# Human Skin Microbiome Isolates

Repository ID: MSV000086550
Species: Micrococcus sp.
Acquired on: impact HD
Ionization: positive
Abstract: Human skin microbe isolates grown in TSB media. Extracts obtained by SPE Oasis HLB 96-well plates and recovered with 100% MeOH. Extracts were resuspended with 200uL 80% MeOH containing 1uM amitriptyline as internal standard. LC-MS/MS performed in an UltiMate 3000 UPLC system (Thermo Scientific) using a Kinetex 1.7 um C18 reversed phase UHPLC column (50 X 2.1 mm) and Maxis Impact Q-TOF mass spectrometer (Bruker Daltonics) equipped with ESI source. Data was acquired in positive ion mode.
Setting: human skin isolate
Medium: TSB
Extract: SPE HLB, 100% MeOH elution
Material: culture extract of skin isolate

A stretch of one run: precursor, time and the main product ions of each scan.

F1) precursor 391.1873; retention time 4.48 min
391.1870:100 374.1831:78 359.1592:39 211.0612:27 375.1868:24 335.1210:19 360.1631:11 318.1168:11 227.0576:7 376.1859:5 154.9932:5 212.0645:4 336.1249:4 126.9959:3 195.0647:3 389.2141:3 319.1216:3 179.0329:3

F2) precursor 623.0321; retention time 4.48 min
623.0318:100 540.0035:88 477.9848:32 558.0146:28 475.9902:21 393.9639:20 455.9824:17 415.9670:12 413.9711:12 331.9449:10 541.0075:9 351.9510:6 289.9307:5 457.9759:4

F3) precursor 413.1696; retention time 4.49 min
413.1694:100 266.1170:99 154.9871:43 185.0504:19 129.0763:17 213.0475:16 319.1461:16 267.1193:16 130.9771:12 167.0389:9 398.0547:9 294.1112:8 391.1846:8 249.0887:8 120.0520:8 110.0433:7 248.1098:6 223.0310:6

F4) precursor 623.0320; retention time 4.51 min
623.0323:100 540.0040:87 477.9857:35 558.0143:30 475.9906:19 393.9642:18 455.9834:17 413.9706:13 415.9664:12 331.9435:10 541.0078:10 351.9522:7 457.9784:6 289.9314:6 353.9470:4 395.9597:4

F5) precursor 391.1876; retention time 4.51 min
391.1903:100 374.1839:78 359.1584:37 211.0612:21 375.1861:19 389.2148:18 335.1230:16 318.1182:11 360.1619:10 154.9938:8 227.0605:7 376.1844:5 205.0226:4 126.9959:4 148.9929:3 212.0677:3 303.0899:3 179.0320:3

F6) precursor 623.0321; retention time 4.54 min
623.0311:100 540.0032:98 477.9847:41 558.0149:34 475.9892:21 393.9629:21 455.9831:19 415.9657:13 413.9711:13 331.9444:11 541.0052:9 351.9513:8 289.9315:7 457.9778:5 373.9572:5 478.9871:5 353.9472:4 125.9660:4

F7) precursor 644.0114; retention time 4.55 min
437.1873:100 644.0116:33 438.1931:20 453.1759:12 641.3112:10 227.1129:10 228.1206:7 171.0550:7 229.1431:7 391.1987:7 86.0662:7 120.0523:6 641.3840:6 70.0303:6 126.0296:6 439.1939:6 127.0613:6 169.1105:5

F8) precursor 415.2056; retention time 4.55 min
119.0589:100 135.0555:15 120.0621:11 107.0575:10 91.0241:4 117.0428:2 136.0603:2 133.0400:2

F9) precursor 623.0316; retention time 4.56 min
623.0317:100 540.0035:87 477.9859:34 558.0150:27 393.9637:19 455.9820:18 475.9904:18 415.9675:14 413.9698:12 331.9440:11 541.0095:9 351.9515:7 289.9312:5 457.9780:5 353.9475:5 287.9350:4 373.9561:4 125.9661:4

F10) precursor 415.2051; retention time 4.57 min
119.0590:100 135.0555:14 120.0622:11 107.0573:8 91.0245:5 136.0578:3 133.0407:2

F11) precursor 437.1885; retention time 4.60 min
397.1740:100 398.1779:24 415.1855:22 437.1881:19 416.1869:6 375.1909:4 399.1759:3 421.1823:3

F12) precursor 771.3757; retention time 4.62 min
397.1741:100 398.1774:25 415.1849:22 399.1755:7 416.1875:6

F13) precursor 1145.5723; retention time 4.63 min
397.1743:100 398.1778:24 415.1856:23 771.3743:7 399.1756:6 416.1891:6 772.3771:3

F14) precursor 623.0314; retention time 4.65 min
623.0313:100 540.0043:83 477.9854:35 558.0155:30 475.9893:19 393.9638:18 455.9831:16 415.9659:12 413.9709:11 331.9445:9 541.0078:9 351.9517:7 457.9775:6 289.9314:5 269.9229:4 478.9790:4

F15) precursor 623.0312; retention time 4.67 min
623.0312:100 540.0036:96 477.9856:35 558.0153:31 393.9637:20 475.9904:20 455.9828:17 415.9659:13 413.9705:12 541.0063:10 331.9452:10 351.9518:7 289.9298:6 457.9784:5 290.9126:4 329.9461:4 353.9473:4 373.9565:4

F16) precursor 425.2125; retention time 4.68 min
266.1153:100 185.0517:21 267.1184:19 213.0481:17 280.1310:16 248.1034:13 167.0387:8 130.9770:6 281.1342:5 148.9896:4 195.0372:4 294.1119:4 186.0540:4 167.0010:3 249.1040:2 268.1202:2 212.0642:2

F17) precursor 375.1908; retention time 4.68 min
358.1880:100 375.1915:93 343.1645:43 359.1900:24 130.9762:18 319.1245:12 211.0594:12 344.1702:10 148.9896:9 223.0312:8 179.0323:7 360.1868:6 302.1217:5 212.0666:5 195.0644:5 126.9984:4 154.9952:4 112.9635:4

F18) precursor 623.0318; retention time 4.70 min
623.0319:100 540.0038:95 477.9848:35 558.0151:30 475.9888:20 393.9632:17 455.9822:17 413.9702:13 415.9673:13 541.0054:12 331.9452:10 351.9508:8 289.9313:6 457.9793:5 373.9555:5

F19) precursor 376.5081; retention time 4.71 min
358.1887:100 343.1649:33 223.0339:27 130.9755:23 167.0012:17 211.0628:16 359.1954:14 154.9903:10 148.9909:10 344.1707:9 195.0637:8 360.1969:8 319.1300:7 302.1280:6 374.2193:6 303.1297:6

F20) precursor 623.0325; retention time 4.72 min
540.0038:100 623.0316:99 477.9854:41 558.0151:33 393.9633:23 475.9892:23 455.9824:21 415.9667:14 413.9706:13 331.9443:13 351.9519:11 541.0077:10 457.9791:7 289.9320:6 269.9241:6 353.9485:6 333.9399:5 291.9264:4

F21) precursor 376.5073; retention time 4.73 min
358.1868:100 130.9750:38 319.1283:27 148.9903:27 211.0626:25 359.1887:23 343.1603:20 223.0372:13 166.9987:12 133.0742:11 245.0585:8 320.1415:7

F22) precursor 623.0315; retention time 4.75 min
623.0317:100 540.0042:99 477.9854:41 558.0155:34 393.9646:24 475.9902:23 455.9827:20 413.9708:16 415.9672:15 331.9439:14 351.9515:10 541.0053:9 289.9321:7 457.9793:6 287.9358:5 353.9476:4 373.9569:4 290.9153:4

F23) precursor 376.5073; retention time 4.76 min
358.1888:100 343.1654:43 223.0345:34 130.9743:30 148.9903:29 359.1931:22 319.1263:20 211.0588:20 167.0043:11 318.1892:9 129.0766:8 98.9455:7 166.9597:7

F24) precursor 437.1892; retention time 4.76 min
437.1865:100 397.1725:20 312.2406:14 435.2684:12 136.0512:11 303.1078:10 70.0330:10 398.1806:8 415.1887:7 129.0760:7 120.0553:6 434.2852:6 140.0433:6 205.0147:6 183.1304:6 221.0893:5 211.1283:5 229.1394:5

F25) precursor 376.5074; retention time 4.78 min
358.1898:100 130.9766:50 223.0329:35 359.1898:34 148.9901:30 211.0606:26 319.1236:22 343.1633:16 255.2181:16 167.0027:14 120.0533:12 110.0452:12

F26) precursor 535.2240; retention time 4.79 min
461.1830:100 462.1884:28 479.1959:28 405.1552:22 443.1701:17 533.3749:16 480.2025:12 463.1856:11 423.1628:10 263.1290:9 84.0489:7 406.1568:6 70.0311:6 171.0546:6 369.1329:5 532.3544:5 129.0764:5 240.1201:4

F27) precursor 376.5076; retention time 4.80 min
255.2177:100 358.1906:23 256.2224:18 374.3216:11 211.0616:10 343.1609:9 130.9767:5 223.0362:5 148.9906:4 359.1938:4 319.1282:3 360.1880:3 112.9625:2 167.0035:2 163.0885:2 109.0768:2

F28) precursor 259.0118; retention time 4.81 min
130.9760:100 148.9891:66 167.0009:38 112.9631:16 166.9574:14 223.0315:9 120.0594:7 98.9453:6 118.9772:6 152.9836:5 155.0364:5 185.0156:5 100.9643:5

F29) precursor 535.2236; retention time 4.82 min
461.1853:100 280.1317:47 479.1956:40 443.1734:30 462.1877:29 533.3748:19 405.1530:17 367.1359:15 263.1243:14 423.1720:12 444.1736:12 533.3051:9 532.3677:9 226.1394:9 463.1771:9 129.0760:9 281.1328:9 308.1270:8

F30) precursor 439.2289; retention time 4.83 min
280.1321:100 437.1881:22 281.1332:19 185.0530:16 213.0496:16 397.1732:9 212.0657:7 167.0384:6 262.1168:5 171.0440:4 308.1286:4 110.0396:4 140.0443:3 214.0546:3 405.1526:3 309.1258:3 195.0340:3 395.2020:2

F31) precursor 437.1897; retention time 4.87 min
280.1329:100 437.1879:78 185.0486:20 435.2700:16 140.0432:14 213.0473:12 120.0558:12 397.1741:10 308.1337:10 171.0413:9 110.0435:8 195.0373:8 148.9883:8 281.1370:7 129.0761:6 229.1359:6 262.1162:6 340.1293:6

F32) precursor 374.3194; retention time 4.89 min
255.2178:100 358.1864:18 256.2192:17 130.9776:13 343.1608:10 148.9888:7 359.1884:6 374.3147:6 223.0345:5 331.9463:4 112.9645:3 211.0592:3 232.0970:3 333.1762:3 121.9766:3

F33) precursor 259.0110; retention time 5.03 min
130.9768:100 148.9891:79 167.0010:34 166.9585:11 184.9690:11 112.9647:10 98.9479:6

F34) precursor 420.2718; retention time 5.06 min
130.9760:100 148.9888:65 179.0175:47 167.0004:39 312.2406:28 196.0457:15 341.2573:15 121.9998:11 299.2473:11 136.0506:10 313.2503:8 119.9842:8 98.9452:7 95.0554:7

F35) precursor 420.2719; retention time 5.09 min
130.9763:100 148.9879:61 179.0179:35 167.0000:18 119.9852:11 112.9634:10 118.9753:10 121.9995:10 413.9706:8 98.9454:8 131.9792:7 196.0430:7 393.9610:7 331.9434:7 120.0535:7 417.2480:7 171.0418:6 417.2851:6

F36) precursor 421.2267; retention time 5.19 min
421.2286:100 321.1337:46 146.9591:42 221.0382:31 130.9761:29 419.1768:26 148.9885:25 167.0029:12 322.1385:8 203.0240:8 331.9413:6 114.1010:6 393.9629:5 323.1425:4 123.0880:4

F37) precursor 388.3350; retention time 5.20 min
283.2514:100 132.0764:85 388.3343:28 284.2531:18 150.0900:9 114.0653:7 133.0825:6 70.0320:5 88.0440:5 285.2596:3

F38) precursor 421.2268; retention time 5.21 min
421.2263:100 321.1329:55 148.9898:38 146.9574:36 221.0394:27 130.9778:24 419.1754:21 322.1357:13 167.0003:9 203.0267:7 171.0370:6 419.2393:6 118.9758:5 112.9616:5

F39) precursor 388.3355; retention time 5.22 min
283.2497:100 132.0770:61 284.2544:27 388.3341:16 114.0650:9 150.0896:6 88.0451:5 130.9777:4 285.2581:3

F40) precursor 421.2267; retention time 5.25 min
421.2284:100 130.9758:87 321.1328:73 148.9901:70 146.9587:56 221.0410:31 166.9988:19 322.1389:18 134.9754:15 149.9905:13 303.1880:13

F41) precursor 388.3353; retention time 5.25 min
283.2516:100 132.0772:74 284.2531:23 388.3341:14 133.0789:9 114.0639:7 88.0460:6 70.0346:5 225.0245:5 191.0065:5 386.1725:4 150.0874:4

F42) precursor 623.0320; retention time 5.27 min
623.0317:100 540.0048:98 477.9863:36 558.0150:33 393.9631:23 475.9892:22 455.9826:20 413.9701:12 331.9427:12 415.9668:12 541.0081:9 457.9798:8 351.9513:7 289.9317:7 333.9391:5 269.9236:4 291.9260:4 373.9580:4

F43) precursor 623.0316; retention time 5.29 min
540.0037:100 623.0319:99 477.9851:40 558.0153:32 475.9895:24 393.9637:23 455.9821:22 413.9701:16 331.9434:13 415.9663:13 541.0074:10 351.9520:8 289.9295:6 457.9771:6 353.9469:5 290.9156:5 269.9227:4 329.9476:4

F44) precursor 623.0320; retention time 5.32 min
623.0319:100 540.0040:99 477.9853:39 558.0156:35 393.9637:25 475.9897:21 455.9838:20 331.9439:14 415.9664:14 413.9709:13 541.0070:11 351.9514:9 289.9315:8 457.9780:6 353.9467:6 290.9142:5 329.9476:5 395.9598:5

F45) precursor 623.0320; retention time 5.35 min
540.0043:100 623.0320:94 477.9856:40 558.0146:33 393.9641:24 475.9898:23 455.9838:19 413.9704:15 415.9669:14 331.9438:14 541.0062:10 351.9521:8 289.9326:8 457.9778:6 353.9475:5 291.9267:5 125.9655:4 269.9237:4

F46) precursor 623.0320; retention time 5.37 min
623.0317:100 540.0040:92 477.9855:37 558.0156:28 475.9896:22 393.9633:20 455.9825:20 413.9710:13 415.9655:13 331.9438:11 541.0090:10 351.9507:7 289.9315:7 457.9796:6 311.9364:5 353.9469:5 395.9597:4 125.9659:4

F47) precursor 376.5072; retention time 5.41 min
358.1697:100 374.1812:95 358.6722:73 365.6813:67 359.1697:33 366.1817:32 374.6843:30 349.6675:29 149.0727:23 346.1495:17 366.6824:16 350.1675:15 330.1358:11 344.6640:11 342.1553:10 342.6538:10 357.1757:10 148.9911:10

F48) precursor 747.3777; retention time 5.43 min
747.3770:100 195.0639:3 691.3192:3 568.2823:3 537.3016:3 211.0610:3 730.3781:2 534.2787:2 518.2859:2 489.2740:1 517.2764:1 538.3090:1 315.0948:1 584.2606:1 692.3232:1 353.1490:1 194.9873:1 461.2083:1

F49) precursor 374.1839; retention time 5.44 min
374.1826:100 358.1702:96 358.6718:72 365.6841:43 149.0720:39 366.1854:35 344.1567:30 349.6655:25 359.1667:22 350.1670:22 346.1499:18 366.6849:15 344.6513:15 283.2525:15 130.9760:12 357.6813:10 223.0315:9 328.1407:9

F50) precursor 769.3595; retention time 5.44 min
769.3603:100 752.3584:31 751.3472:13 753.3557:11 558.2718:8 574.2767:8 556.2645:6 590.2771:4 557.2586:3 754.3723:3 543.2496:3 559.2834:3 541.2435:3 575.2723:3 767.3528:2 754.3452:2 540.2656:2 509.4543:2

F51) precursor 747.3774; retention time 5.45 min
747.3779:100 211.0608:4 195.0643:3 537.3010:3 568.2845:3 730.3732:3 518.2798:2 691.3159:2 285.1328:1 534.2778:1 538.3083:1 372.1633:1 731.3724:1 353.1479:1 371.1667:1 517.2717:1 692.3201:1 490.2815:1

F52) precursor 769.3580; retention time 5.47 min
769.3594:100 752.3534:15 751.3528:11 558.2759:10 753.3632:8 509.4514:6 130.9749:6 556.2654:6 510.4640:6 590.2745:5

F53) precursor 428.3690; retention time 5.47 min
309.2686:100 324.3163:23 310.2704:19 428.3680:11 311.2777:5 325.3215:4 95.0568:4 137.0326:4

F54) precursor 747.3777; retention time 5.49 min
747.3759:100 634.2747:6 311.2844:5 730.3831:4 537.2978:4 538.2984:3 194.9837:3 184.0544:3 552.5143:3 455.2024:3

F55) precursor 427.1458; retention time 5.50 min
309.2682:100 427.1476:50 310.2721:19 324.3169:16 171.0458:15 121.0758:6 311.2905:5

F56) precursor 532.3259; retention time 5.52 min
311.2844:100 312.2858:34 532.3262:24 102.0621:12 408.3392:10 421.2198:6 529.3401:4 229.1392:3 409.3322:3

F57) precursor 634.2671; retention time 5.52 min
311.2840:100 634.2679:34 510.2784:32 312.2875:22 368.3426:14 204.0124:12 511.2834:8 369.3447:5 467.1966:4 512.2784:3 142.9139:3

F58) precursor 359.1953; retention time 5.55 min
195.0660:100 138.9970:62 162.0824:32 153.0145:28 161.0746:15 343.1647:11 196.0693:10 131.0594:9 140.0020:9 133.0767:9 179.0320:8 193.0491:8 167.0685:7 180.0402:7 110.9970:6 344.1662:5 167.0321:5 197.0605:5

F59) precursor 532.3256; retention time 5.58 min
311.2845:100 532.3244:28 312.2875:26 102.0620:12 408.3398:7 171.0396:6 530.3476:4 313.2884:4

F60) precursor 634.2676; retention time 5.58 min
311.2847:100 634.2656:37 510.2827:35 312.2865:25 368.3463:20 204.0129:19 511.2823:15 142.9151:4 369.3483:3 313.2888:2 589.2896:2 370.3550:2

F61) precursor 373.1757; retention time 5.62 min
195.0650:100 138.9971:43 153.0140:36 373.1745:36 149.0738:29 162.0816:27 161.0746:20 196.0676:20 179.0860:19 133.0772:17 193.0482:15 177.0700:12 181.0490:12 119.0587:10 178.0791:9 167.0684:8 191.0354:8 209.0490:7

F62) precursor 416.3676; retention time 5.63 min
311.2838:100 132.0769:63 416.3687:24 312.2870:22 114.0639:7 283.2490:6 150.0886:5 133.0792:4 313.2904:3 88.0451:3

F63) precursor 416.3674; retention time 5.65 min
311.2835:100 132.0766:64 312.2873:27 416.3666:25 150.0896:9 114.0628:8 313.2882:4 297.2719:3 88.0450:3 133.0795:3 70.0321:2

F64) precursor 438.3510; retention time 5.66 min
395.1577:100 396.1597:24 438.3507:18 132.0771:11 397.1598:5 413.1670:4 398.2391:3

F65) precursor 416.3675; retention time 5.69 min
311.2842:100 132.0772:82 416.3670:30 312.2868:27 114.0648:11 133.0791:7 88.0445:6 150.0916:6 86.0641:5 84.0501:3 95.0561:3 119.0577:2 313.2958:2

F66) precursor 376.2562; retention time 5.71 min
145.0772:100 119.0593:77 159.0947:53 86.0290:24 117.0432:20 131.0612:16 160.0985:10 185.1132:10 376.2531:10 146.0802:8 120.0622:8 157.0801:6 133.0773:5 171.0974:3 130.0499:3 91.0250:3 143.0631:3 98.0303:3

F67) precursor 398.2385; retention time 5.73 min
398.2373:100 396.2211:3 171.0936:2

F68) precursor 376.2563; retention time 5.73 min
145.0777:100 119.0590:74 159.0952:56 117.0436:31 86.0288:24 131.0588:19 376.2536:16 146.0807:15 185.1117:10 160.0988:8 120.0614:8 157.0785:7 91.0242:7 130.0555:4 230.1355:4 129.0419:4 204.1556:4 171.0964:3

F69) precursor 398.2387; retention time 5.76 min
398.2368:100 297.2675:6 396.2175:5 396.3051:5

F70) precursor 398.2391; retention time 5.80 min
398.2381:100 311.2809:16 297.2624:8 283.2470:7 312.2909:7 157.0772:7

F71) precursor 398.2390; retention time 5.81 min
398.2373:100 311.2824:23

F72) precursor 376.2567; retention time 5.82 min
145.0781:100 119.0589:94 159.0937:35 117.0443:35 133.0769:22 146.0809:19 245.0482:18 374.2933:16 131.0592:14 187.1288:14 204.1570:14 86.0286:11 195.0653:9 230.1383:8 246.0518:8 302.1141:7 130.9753:6 134.0851:6

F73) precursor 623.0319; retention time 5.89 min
623.0319:100 540.0037:96 477.9847:40 558.0156:32 393.9644:25 475.9898:24 455.9833:18 413.9711:13 415.9660:13 331.9442:13 541.0078:11 351.9509:9 457.9810:7 289.9307:6 291.9278:5 353.9479:5 329.9492:5 373.9564:4

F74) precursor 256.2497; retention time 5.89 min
256.2495:100 88.0454:10 102.0617:8 116.0800:5 158.1298:3 144.1160:2 130.9790:2 130.0963:2 100.0456:2
